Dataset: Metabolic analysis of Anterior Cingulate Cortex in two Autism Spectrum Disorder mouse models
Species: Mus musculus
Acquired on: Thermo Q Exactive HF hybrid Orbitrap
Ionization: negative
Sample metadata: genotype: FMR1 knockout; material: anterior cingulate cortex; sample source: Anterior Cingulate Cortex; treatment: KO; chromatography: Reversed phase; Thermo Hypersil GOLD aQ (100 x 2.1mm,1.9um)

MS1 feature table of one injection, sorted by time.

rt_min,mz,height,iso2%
2.32,363.1078,1.2e5,-
2.33,292.0344,2.6e5,-
2.33,283.0034,1.5e5,-
2.33,304.9414,1.2e5,-
2.33,299.1384,1.2e5,-
2.33,265.0371,2.0e5,-
2.33,288.0772,1.8e5,-
2.33,485.0060,1.5e5,-
2.34,236.0371,2.2e5,-
2.34,388.0533,1.4e5,-
2.34,356.0737,1.4e5,-
2.34,116.9508,2.3e5,-
2.34,235.9062,2.2e5,-
2.34,260.9557,1.5e5,-
2.35,117.9196,1.5e5,-
2.35,442.9949,1.2e5,-
2.38,130.0829,1.8e5,-
2.39,130.1156,3.4e5,-
2.42,229.0392,2.4e5,-
2.42,236.0405,2.8e5,-
2.42,235.9881,2.2e5,-
2.44,355.9101,3.0e5,-
2.44,235.9109,2.8e5,-
2.44,234.9135,1.7e5,-
2.45,236.0369,2.7e5,-
2.45,211.9291,1.4e5,-
2.46,371.9205,6.4e5,-
2.46,208.9506,5.6e5,-
2.46,222.9560,2.2e5,-
2.46,201.0259,6.7e5,-
2.46,234.9621,1.3e5,-
2.48,372.9193,1.7e5,-
2.48,116.9057,2.3e5,-
2.48,116.9321,2.0e5,-
2.48,245.9842,1.6e5,-
2.49,240.9689,2.6e5,-
2.49,190.9864,1.8e5,-
2.50,368.9279,5.8e5,-
2.50,413.9318,2.1e5,-
2.50,217.0036,7.3e5,-
